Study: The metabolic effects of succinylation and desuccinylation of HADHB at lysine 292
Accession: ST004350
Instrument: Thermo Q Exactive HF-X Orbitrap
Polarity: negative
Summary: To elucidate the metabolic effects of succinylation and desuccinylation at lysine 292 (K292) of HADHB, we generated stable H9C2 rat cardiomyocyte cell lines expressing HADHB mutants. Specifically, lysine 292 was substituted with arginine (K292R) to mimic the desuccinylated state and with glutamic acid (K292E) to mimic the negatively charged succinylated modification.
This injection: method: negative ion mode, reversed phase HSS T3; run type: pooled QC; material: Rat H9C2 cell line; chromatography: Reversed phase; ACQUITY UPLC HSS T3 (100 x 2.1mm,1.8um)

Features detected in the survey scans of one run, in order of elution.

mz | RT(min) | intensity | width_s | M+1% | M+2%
424.9753 | 1.47 | 1.4e6 | 26 | - | -
192.0328 | 1.47 | 1.1e6 | 17 | - | -
280.9792 | 1.47 | 7.5e5 | 15 | - | -
107.0240 | 1.47 | 7.2e5 | 4 | - | -
423.0932 | 1.47 | 6.5e5 | 8 | - | -
358.8598 | 1.47 | 5.5e5 | 9 | - | -
278.8583 | 1.47 | 4.8e5 | 8 | - | -
169.0607 | 1.49 | 1.6e6 | 8 | - | -
463.1117 | 1.49 | 1.4e6 | 10 | - | -
298.9300 | 1.49 | 1.4e6 | 13 | - | -
147.0653 | 1.49 | 8.3e5 | 25 | - | -
312.0941 | 1.49 | 7.3e5 | 7 | - | -
127.0502 | 1.49 | 7.1e5 | 20 | - | -
340.0887 | 1.49 | 6.7e5 | 7 | - | -
245.1138 | 1.49 | 6.0e5 | 16 | - | -
253.2168 | 1.49 | 4.9e5 | 9 | - | -
261.0078 | 1.49 | 4.8e5 | 7 | - | -
143.0201 | 1.49 | 4.6e5 | 16 | - | -
197.0424 | 1.50 | 1.4e6 | 10 | - | -
86.0237 | 1.50 | 1.4e6 | 45 | - | -
258.9132 | 1.50 | 1.3e6 | 16 | - | -
401.1113 | 1.50 | 1.1e6 | 10 | - | -
172.9979 | 1.50 | 7.7e5 | 12 | - | -
134.8934 | 1.50 | 7.0e5 | 6 | - | -
238.9280 | 1.50 | 5.8e5 | 10 | - | -
121.0386 | 1.50 | 5.2e5 | 16 | - | -
301.0261 | 1.50 | 5.0e5 | 6 | - | -
248.8632 | 1.50 | 4.3e5 | 3 | - | -
376.1178 | 1.51 | 2.6e6 | 14 | - | -
260.9761 | 1.51 | 2.3e6 | 19 | - | -
382.1366 | 1.51 | 1.2e6 | 6 | - | -
533.1848 | 1.51 | 1.1e6 | 5 | - | -
485.0921 | 1.51 | 1.0e6 | 9 | - | -
75.5156 | 1.51 | 9.7e5 | 9 | - | -
576.9059 | 1.51 | 8.4e5 | 43 | - | -
198.9746 | 1.51 | 8.2e5 | 17 | - | -
234.9987 | 1.51 | 7.3e5 | 10 | - | -
364.9596 | 1.51 | 7.0e5 | 13 | - | -
75.5180 | 1.51 | 6.7e5 | 10 | - | -
174.9456 | 1.51 | 4.4e5 | 9 | - | -
356.1192 | 1.53 | 2.3e6 | 10 | - | -
329.0846 | 1.53 | 1.3e6 | 12 | - | -
354.8261 | 1.53 | 7.2e5 | 11 | - | -
566.0463 | 1.53 | 6.8e5 | 5 | - | -
324.9602 | 1.53 | 6.1e5 | 3 | - | -
107.0352 | 1.53 | 5.9e5 | 10 | - | -
342.1038 | 1.53 | 5.9e5 | 7 | - | -
127.0138 | 1.53 | 5.8e5 | 17 | - | -
183.0040 | 1.53 | 5.0e5 | 18 | - | -
96.9864 | 1.54 | 6.2e5 | 16 | - | -
75.0077 | 1.55 | 1.7e6 | 25 | - | -
85.0031 | 1.55 | 1.6e6 | 7 | - | -
87.0439 | 1.55 | 1.6e6 | 15 | - | -
102.0186 | 1.55 | 1.3e6 | 61 | - | -
97.0396 | 1.55 | 1.0e6 | 17 | - | -
136.0506 | 1.55 | 8.3e5 | 8 | - | -
108.0194 | 1.55 | 6.1e5 | 5 | - | -
240.4840 | 1.55 | 5.8e5 | 16 | - | -
296.8583 | 1.55 | 4.7e5 | 10 | - | -
151.0422 | 1.56 | 2.2e6 | 8 | - | -
88.0029 | 1.56 | 1.0e6 | 72 | - | -
612.1425 | 1.56 | 8.6e5 | 16 | - | -
126.0299 | 1.56 | 5.9e5 | 21 | - | -
79.9563 | 1.56 | 4.2e5 | 20 | - | -
223.0184 | 1.57 | 3.9e6 | 22 | - | -
217.1189 | 1.57 | 9.0e5 | 11 | - | -
483.9804 | 1.57 | 6.0e5 | 4 | - | -
216.0870 | 1.57 | 5.9e5 | 10 | - | -
474.7833 | 1.57 | 5.6e5 | 16 | - | -
162.8926 | 1.57 | 4.2e5 | 13 | - | -
231.1350 | 1.59 | 7.2e5 | 16 | - | -
181.0700 | 1.59 | 5.6e5 | 8 | - | -
256.8756 | 1.59 | 5.2e5 | 9 | - | -
253.0320 | 1.59 | 4.4e5 | 6 | - | -
210.8413 | 1.60 | 5.9e5 | 28 | - | -
110.8977 | 1.60 | 5.0e5 | 10 | - | -
87.0108 | 1.60 | 4.5e5 | 4 | - | -
377.0318 | 1.61 | 6.8e5 | 4 | - | -
173.0446 | 1.61 | 5.5e5 | 8 | - | -
308.9759 | 1.61 | 5.3e5 | 15 | - | -
94.9797 | 1.61 | 5.0e5 | 7 | - | -
191.0552 | 1.61 | 4.3e5 | 4 | - | -
612.1506 | 1.62 | 7.3e5 | 5 | - | -
266.0052 | 1.62 | 4.5e5 | 6 | - | -
94.0288 | 1.62 | 4.4e5 | 9 | - | -
304.0324 | 1.65 | 1.2e6 | 13 | - | -
410.0823 | 1.65 | 6.5e5 | 7 | - | -
145.0130 | 1.65 | 4.3e5 | 7 | - | -
96.9795 | 1.66 | 7.2e5 | 17 | - | -
524.9288 | 1.66 | 5.6e5 | 9 | - | -
366.0322 | 1.67 | 1.4e6 | 21 | - | -
173.1171 | 1.67 | 5.8e5 | 25 | - | -
297.2424 | 1.69 | 8.1e5 | 86 | - | -
461.9479 | 1.69 | 7.3e5 | 13 | - | -
302.0446 | 1.69 | 6.9e5 | 6 | - | -
302.0976 | 1.69 | 5.4e5 | 8 | - | -
363.9698 | 1.69 | 5.2e5 | 7 | - | -
126.0186 | 1.69 | 4.8e5 | 17 | - | -
180.0658 | 1.70 | 4.9e6 | 10 | - | -
341.9884 | 1.70 | 2.9e6 | 13 | - | -
131.0341 | 1.70 | 2.7e6 | 75 | - | -
328.0779 | 1.70 | 2.1e6 | 18 | - | -
214.0712 | 1.70 | 2.1e6 | 9 | - | -
231.0441 | 1.70 | 1.8e6 | 31 | - | -
97.0285 | 1.70 | 8.6e5 | 37 | - | -
248.1135 | 1.70 | 7.4e5 | 9 | - | -
289.9437 | 1.70 | 7.1e5 | 6 | - | -
119.9459 | 1.70 | 6.4e5 | 7 | - | -
467.0484 | 1.70 | 5.5e5 | 4 | - | -
300.0025 | 1.70 | 5.0e5 | 10 | - | -
491.0948 | 1.70 | 4.9e5 | 10 | - | -
249.0492 | 1.70 | 4.6e5 | 4 | - | -
431.1697 | 1.71 | 2.9e6 | 11 | 28 | -
114.0185 | 1.71 | 2.2e6 | 26 | - | -
403.9915 | 1.71 | 2.1e6 | 14 | - | -
196.0602 | 1.71 | 1.7e6 | 12 | - | -
335.0647 | 1.71 | 1.7e6 | 12 | - | -
113.0344 | 1.71 | 1.6e6 | 38 | - | -
84.0080 | 1.71 | 1.6e6 | 10 | - | -
279.9886 | 1.71 | 1.1e6 | 13 | - | -
96.0080 | 1.71 | 1.1e6 | 40 | - | -
92.0242 | 1.71 | 1.1e6 | 33 | - | -
185.0558 | 1.71 | 1.1e6 | 31 | - | -
89.9948 | 1.71 | 1.0e6 | 35 | - | -
99.0189 | 1.71 | 9.2e5 | 14 | - | -
723.9742 | 1.71 | 9.2e5 | 10 | - | -
100.0030 | 1.71 | 8.7e5 | 57 | - | -
190.0262 | 1.71 | 7.9e5 | 10 | - | -
312.0474 | 1.71 | 5.4e5 | 5 | - | -
433.1359 | 1.72 | 1.6e6 | 10 | - | -
281.9854 | 1.72 | 1.0e6 | 10 | - | -
695.0205 | 1.72 | 5.6e5 | 5 | - | -
329.1493 | 1.74 | 2.9e6 | 7 | 21 | -
409.0892 | 1.74 | 2.3e6 | 7 | - | -
202.0451 | 1.74 | 1.4e6 | 8 | - | -
201.1236 | 1.74 | 1.3e6 | 7 | - | -
343.9859 | 1.74 | 1.2e6 | 13 | - | -
401.9443 | 1.74 | 7.7e5 | 7 | - | -
183.0342 | 1.74 | 7.4e5 | 4 | - | -
411.0866 | 1.74 | 7.4e5 | 10 | - | -
238.0033 | 1.74 | 7.0e5 | 12 | - | -
422.1586 | 1.74 | 7.0e5 | 4 | - | -
515.1392 | 1.74 | 5.9e5 | 8 | - | -
122.0315 | 1.74 | 5.9e5 | 37 | - | -
200.0469 | 1.75 | 4.6e6 | 8 | - | -
471.0889 | 1.75 | 2.7e6 | 7 | - | -
538.1957 | 1.75 | 1.9e6 | 5 | 34 | -
276.0851 | 1.75 | 1.5e6 | 9 | - | -
198.0764 | 1.75 | 1.0e6 | 7 | - | -
529.0457 | 1.75 | 8.3e5 | 7 | - | -
361.4852 | 1.75 | 8.1e5 | 15 | - | -
136.0988 | 1.75 | 6.7e5 | 4 | - | -
101.0193 | 1.75 | 6.5e5 | 26 | - | -
92.9301 | 1.75 | 6.4e5 | 4 | - | -
170.9013 | 1.75 | 5.5e5 | 13 | - | -
207.0766 | 1.75 | 4.3e5 | 4 | - | -
247.0784 | 1.76 | 2.4e6 | 13 | - | -
295.0510 | 1.76 | 1.4e6 | 14 | - | -
96.9765 | 1.76 | 1.3e6 | 4 | - | -
399.9465 | 1.76 | 7.2e5 | 14 | - | -
162.0547 | 1.76 | 6.9e5 | 13 | - | -
181.0697 | 1.76 | 6.7e5 | 8 | - | -
118.0651 | 1.76 | 5.7e5 | 7 | - | -
293.0535 | 1.77 | 3.9e6 | 10 | - | -
106.9795 | 1.77 | 1.6e6 | 26 | - | -
95.0239 | 1.77 | 1.4e6 | 50 | - | -
197.0422 | 1.77 | 5.3e5 | 10 | - | -
92.9234 | 1.77 | 5.1e5 | 15 | - | -
147.0112 | 1.79 | 1.7e6 | 14 | - | -
428.0257 | 1.79 | 5.7e5 | 31 | - | -
201.1127 | 1.79 | 5.2e5 | 7 | - | -
136.0393 | 1.79 | 4.3e5 | 5 | - | -
277.0600 | 1.80 | 3.1e6 | 9 | - | -
125.0344 | 1.80 | 2.0e6 | 16 | - | -
241.0822 | 1.80 | 1.4e6 | 9 | - | -
317.0988 | 1.80 | 7.9e5 | 7 | - | -
410.0810 | 1.80 | 6.7e5 | 7 | - | -
154.0612 | 1.80 | 4.6e5 | 7 | - | -
279.0563 | 1.81 | 1.2e6 | 7 | - | -
109.0284 | 1.81 | 4.4e5 | 10 | - | -
301.1033 | 1.82 | 9.1e5 | 6 | - | -
278.1147 | 1.82 | 5.4e5 | 6 | - | -
547.9573 | 1.84 | 1.7e6 | 49 | - | -
82.0288 | 1.84 | 5.3e5 | 12 | - | -
127.0003 | 1.84 | 5.1e5 | 13 | - | -
236.8661 | 1.84 | 4.5e5 | 8 | - | -
283.4538 | 1.85 | 3.3e6 | 28 | - | -
298.9309 | 1.85 | 9.3e5 | 18 | - | -
158.0890 | 1.85 | 4.9e5 | 13 | - | -
94.9797 | 1.85 | 4.8e5 | 21 | - | -
282.9570 | 1.86 | 9.8e5 | 19 | - | -
258.9132 | 1.86 | 8.3e5 | 21 | - | -
377.0320 | 1.86 | 6.3e5 | 10 | - | -
187.0002 | 1.86 | 5.4e5 | 22 | - | -
259.0212 | 1.86 | 5.0e5 | 10 | - | -
143.0202 | 1.86 | 4.8e5 | 13 | - | -
567.9162 | 1.87 | 1.4e6 | 35 | - | -
301.0703 | 1.87 | 7.2e5 | 8 | - | -
280.9782 | 1.87 | 7.1e5 | 23 | - | -
327.9342 | 1.87 | 6.5e5 | 31 | - | -
137.0715 | 1.89 | 9.2e5 | 15 | - | -
199.0588 | 1.89 | 9.1e5 | 15 | - | -
164.8351 | 1.89 | 7.9e5 | 26 | - | -
184.8858 | 1.89 | 4.7e5 | 5 | - | -
265.0933 | 1.90 | 3.3e6 | 6 | - | -
260.9760 | 1.90 | 1.8e6 | 24 | - | -
110.0350 | 1.90 | 5.9e5 | 88 | - | -
175.0137 | 1.90 | 5.2e5 | 9 | - | -
202.0716 | 1.90 | 4.8e5 | 8 | - | -
394.0732 | 1.91 | 2.1e6 | 13 | - | -
259.1299 | 1.91 | 8.8e5 | 11 | - | -
119.0380 | 1.91 | 7.1e5 | 12 | - | -
157.0125 | 1.91 | 6.3e5 | 21 | - | -
252.4899 | 1.92 | 2.3e6 | 36 | - | -
155.0339 | 1.92 | 6.4e5 | 23 | - | -
126.0299 | 1.92 | 5.4e5 | 4 | - | -
158.1257 | 1.92 | 5.1e5 | 20 | - | -
342.5658 | 1.93 | 1.7e6 | 9 | - | -
232.0641 | 1.93 | 8.9e5 | 13 | - | -
198.9746 | 1.93 | 8.2e5 | 22 | - | -
387.0266 | 1.93 | 5.5e5 | 20 | - | -
364.9592 | 1.93 | 4.4e5 | 7 | - | -
96.9770 | 1.95 | 1.2e6 | 2 | - | -
708.1264 | 1.95 | 7.8e5 | 9 | - | -
261.0553 | 1.95 | 7.0e5 | 10 | - | -
139.0391 | 1.95 | 5.3e5 | 25 | - | -
89.0297 | 1.95 | 5.3e5 | 10 | - | -
625.9479 | 1.95 | 5.2e5 | 6 | - | -
155.0453 | 1.95 | 5.1e5 | 12 | - | -
153.0214 | 1.95 | 4.6e5 | 9 | - | -
165.0314 | 1.95 | 4.5e5 | 5 | - | -
249.0623 | 1.95 | 4.4e5 | 5 | - | -
686.1377 | 1.96 | 4.5e6 | 9 | 36 | -
495.1022 | 1.96 | 3.2e6 | 10 | 42 | -
527.9697 | 1.96 | 2.0e6 | 58 | - | -
308.9573 | 1.96 | 1.9e6 | 53 | - | -
144.1021 | 1.96 | 1.3e6 | 8 | - | -
535.8713 | 1.96 | 6.4e5 | 19 | - | -
221.0929 | 1.96 | 5.3e5 | 13 | - | -
91.0281 | 1.96 | 4.6e5 | 13 | - | -
352.0633 | 1.97 | 1.6e6 | 7 | - | -
405.1644 | 1.97 | 1.4e6 | 5 | - | -
558.9006 | 1.97 | 1.3e6 | 31 | - | -
96.9809 | 1.97 | 5.3e5 | 8 | - | -
172.0970 | 1.97 | 5.2e5 | 13 | - | -
199.0187 | 1.97 | 4.4e5 | 9 | - | -
458.0197 | 1.99 | 1.6e6 | 8 | - | -
218.1271 | 1.99 | 1.4e6 | 8 | - | -
334.0202 | 1.99 | 1.3e6 | 8 | - | -
336.0168 | 1.99 | 8.2e5 | 7 | - | -
579.1512 | 1.99 | 7.9e5 | 4 | - | -
453.9796 | 1.99 | 6.7e5 | 7 | - | -
374.0399 | 1.99 | 6.6e5 | 10 | - | -
343.0672 | 2.00 | 6.1e5 | 10 | - | -
318.0281 | 2.00 | 4.6e5 | 6 | - | -
146.0813 | 2.01 | 5.6e6 | 7 | - | -
396.0207 | 2.01 | 2.2e6 | 8 | - | -
436.0390 | 2.01 | 1.1e6 | 8 | - | -
398.0168 | 2.01 | 8.4e5 | 9 | - | -
151.0390 | 2.01 | 6.7e5 | 28 | - | -
355.0827 | 2.01 | 6.5e5 | 11 | - | -
170.9012 | 2.01 | 5.9e5 | 13 | - | -
437.2146 | 2.02 | 3.1e6 | 7 | 20 | -
459.1955 | 2.02 | 2.2e6 | 7 | 26 | -
215.9815 | 2.02 | 1.2e6 | 51 | - | -
154.0861 | 2.02 | 8.4e5 | 13 | - | -
245.1138 | 2.02 | 8.2e5 | 10 | - | -
358.0643 | 2.02 | 7.9e5 | 9 | - | -
458.1803 | 2.02 | 6.2e5 | 3 | - | -
303.0818 | 2.02 | 5.7e5 | 13 | - | -
173.1172 | 2.02 | 5.0e5 | 21 | - | -
128.0400 | 2.02 | 4.7e5 | 19 | - | -
317.0839 | 2.03 | 2.0e6 | 7 | - | -
382.1084 | 2.03 | 1.1e6 | 10 | - | -
240.0842 | 2.03 | 9.7e5 | 9 | - | -
322.0880 | 2.03 | 7.0e5 | 6 | - | -
330.1161 | 2.03 | 6.2e5 | 10 | - | -
283.9542 | 2.05 | 8.8e5 | 20 | - | -
127.0001 | 2.05 | 4.8e5 | 10 | - | -
179.9750 | 2.06 | 4.3e5 | 11 | - | -
236.9307 | 2.07 | 1.1e6 | 22 | - | -
96.9761 | 2.07 | 1.1e6 | 4 | - | -
141.0288 | 2.07 | 6.0e5 | 18 | - | -
305.0676 | 2.07 | 5.7e5 | 14 | - | -
208.9300 | 2.08 | 8.2e5 | 19 | - | -
80.9642 | 2.08 | 7.8e5 | 19 | - | -
163.0756 | 2.08 | 4.9e5 | 19 | - | -
179.0131 | 2.08 | 4.7e5 | 9 | - | -
123.0077 | 2.11 | 5.8e5 | 50 | - | -
506.9171 | 2.11 | 4.3e5 | 5 | - | -
187.0606 | 2.12 | 7.3e5 | 30 | - | -
265.1189 | 2.12 | 6.1e5 | 4 | - | -
199.0967 | 2.12 | 6.1e5 | 31 | - | -
215.1981 | 2.12 | 4.3e5 | 17 | - | -
390.1347 | 2.13 | 2.0e6 | 10 | 22 | -
180.0152 | 2.13 | 1.9e6 | 8 | - | -
132.0479 | 2.13 | 1.0e6 | 10 | - | -
225.9941 | 2.13 | 6.2e5 | 6 | - | -
714.2966 | 2.15 | 9.8e5 | 5 | - | -
108.0193 | 2.15 | 5.7e5 | 11 | - | -
197.0485 | 2.16 | 2.2e6 | 18 | - | -
470.1410 | 2.16 | 9.1e5 | 5 | - | -
91.0284 | 2.16 | 5.3e5 | 12 | - | -
85.0032 | 2.16 | 5.3e5 | 10 | - | -
340.1152 | 2.16 | 5.2e5 | 12 | - | -
154.0499 | 2.16 | 5.0e5 | 26 | - | -
144.9907 | 2.16 | 4.9e5 | 14 | - | -
169.0500 | 2.16 | 4.8e5 | 19 | - | -
324.0296 | 2.17 | 1.1e6 | 7 | - | -
208.0626 | 2.17 | 6.4e5 | 8 | - | -
258.0433 | 2.17 | 5.4e5 | 4 | - | -
185.0451 | 2.17 | 5.1e5 | 6 | - | -
160.0606 | 2.17 | 4.9e5 | 22 | - | -
155.0453 | 2.18 | 9.9e5 | 7 | - | -
348.0747 | 2.18 | 7.5e5 | 11 | - | -
119.0380 | 2.18 | 6.9e5 | 10 | - | -
372.1191 | 2.20 | 1.4e6 | 7 | - | -
282.9665 | 2.20 | 1.1e6 | 19 | - | -
449.2059 | 2.20 | 7.4e5 | 3 | - | -
410.0746 | 2.20 | 7.4e5 | 9 | - | -
289.1104 | 2.20 | 6.4e5 | 12 | - | -
305.0846 | 2.20 | 6.1e5 | 7 | - | -
190.0174 | 2.20 | 5.8e5 | 10 | - | -
149.0761 | 2.20 | 5.1e5 | 7 | - | -
79.9563 | 2.20 | 4.7e5 | 25 | - | -
386.0319 | 2.21 | 2.5e6 | 6 | - | -
146.0901 | 2.21 | 2.2e6 | 6 | - | -
230.0954 | 2.21 | 1.9e6 | 8 | - | -
497.1756 | 2.21 | 1.5e6 | 6 | - | -
448.0311 | 2.21 | 1.1e6 | 9 | - | -
265.0656 | 2.21 | 1.0e6 | 6 | - | -
565.0501 | 2.21 | 8.8e5 | 21 | - | -
320.1268 | 2.21 | 8.4e5 | 8 | - | -
282.0460 | 2.21 | 7.4e5 | 7 | - | -
579.0241 | 2.21 | 6.8e5 | 24 | - | -
88.9869 | 2.21 | 6.5e5 | 13 | - | -
166.0502 | 2.21 | 5.8e5 | 37 | - | -
184.0606 | 2.21 | 5.1e5 | 6 | - | -
121.0807 | 2.22 | 5.4e6 | 6 | - | -
120.0743 | 2.22 | 5.0e6 | 6 | - | -
176.0375 | 2.22 | 1.6e6 | 16 | - | -
147.0962 | 2.22 | 1.3e6 | 5 | - | -
416.2297 | 2.22 | 1.2e6 | 4 | - | -
665.2851 | 2.22 | 1.0e6 | 4 | - | -
326.0271 | 2.22 | 8.9e5 | 10 | - | -
164.1238 | 2.22 | 8.9e5 | 5 | - | -
243.0832 | 2.22 | 7.5e5 | 7 | - | -
240.1037 | 2.22 | 7.4e5 | 5 | - | -
224.1077 | 2.22 | 7.1e5 | 10 | - | -
521.2172 | 2.22 | 6.8e5 | 4 | - | -
119.0683 | 2.22 | 6.7e5 | 3 | - | -
554.1439 | 2.23 | 1.6e6 | 5 | - | -
174.0221 | 2.23 | 1.3e6 | 10 | - | -
227.1400 | 2.23 | 1.1e6 | 10 | - | -
438.2098 | 2.23 | 9.3e5 | 5 | - | -
388.0270 | 2.23 | 9.2e5 | 7 | - | -
206.1010 | 2.23 | 7.1e5 | 6 | - | -
343.0429 | 2.23 | 6.3e5 | 13 | - | -
140.0344 | 2.23 | 5.8e5 | 13 | - | -
88.0110 | 2.23 | 5.7e5 | 31 | - | -
277.0139 | 2.23 | 4.8e5 | 4 | - | -
301.0580 | 2.25 | 5.8e6 | 7 | 15 | -
429.1551 | 2.25 | 5.3e6 | 4 | 18 | -
407.1740 | 2.25 | 3.5e6 | 4 | 23 | -
142.0648 | 2.25 | 2.9e6 | 4 | - | -
492.1408 | 2.25 | 1.9e6 | 5 | - | -
380.9976 | 2.25 | 1.5e6 | 7 | - | -
482.9598 | 2.25 | 1.2e6 | 28 | - | -
660.2570 | 2.25 | 9.9e5 | 4 | - | -
159.0917 | 2.25 | 9.0e5 | 4 | - | -
219.0760 | 2.25 | 8.0e5 | 7 | - | -
196.0475 | 2.25 | 5.6e5 | 4 | - | -
382.9961 | 2.25 | 5.4e5 | 7 | - | -
487.1110 | 2.26 | 1.0e6 | 3 | - | -
227.1033 | 2.26 | 6.6e5 | 13 | - | -
177.0397 | 2.26 | 6.6e5 | 79 | - | -
168.0453 | 2.26 | 6.3e5 | 15 | - | -
101.0193 | 2.26 | 5.8e5 | 24 | - | -
225.0632 | 2.27 | 1.7e6 | 11 | - | -
424.1024 | 2.27 | 1.4e6 | 7 | - | -
318.9974 | 2.27 | 9.0e5 | 12 | - | -
320.9950 | 2.27 | 7.7e5 | 11 | - | -
367.0872 | 2.27 | 7.6e5 | 13 | - | -
402.1222 | 2.27 | 7.5e5 | 7 | - | -
109.0285 | 2.27 | 4.3e5 | 17 | - | -
156.0292 | 2.28 | 4.6e5 | 6 | - | -
112.9981 | 2.28 | 4.3e5 | 5 | - | -
229.1545 | 2.30 | 3.0e6 | 5 | - | -
430.0710 | 2.30 | 6.8e5 | 5 | - | -
169.0498 | 2.30 | 6.2e5 | 62 | - | -
184.0604 | 2.30 | 5.8e5 | 8 | - | -
128.0407 | 2.30 | 5.7e5 | 4 | - | -
94.0288 | 2.30 | 5.6e5 | 31 | - | -
426.1015 | 2.30 | 4.9e5 | 5 | - | -
408.0897 | 2.31 | 3.6e6 | 8 | - | -
607.0771 | 2.31 | 5.1e5 | 6 | - | -
217.0281 | 2.31 | 4.9e5 | 17 | - | -
259.9855 | 2.32 | 1.0e6 | 5 | - | -
279.0989 | 2.32 | 7.6e5 | 4 | - | -
123.0077 | 2.32 | 6.8e5 | 25 | - | -
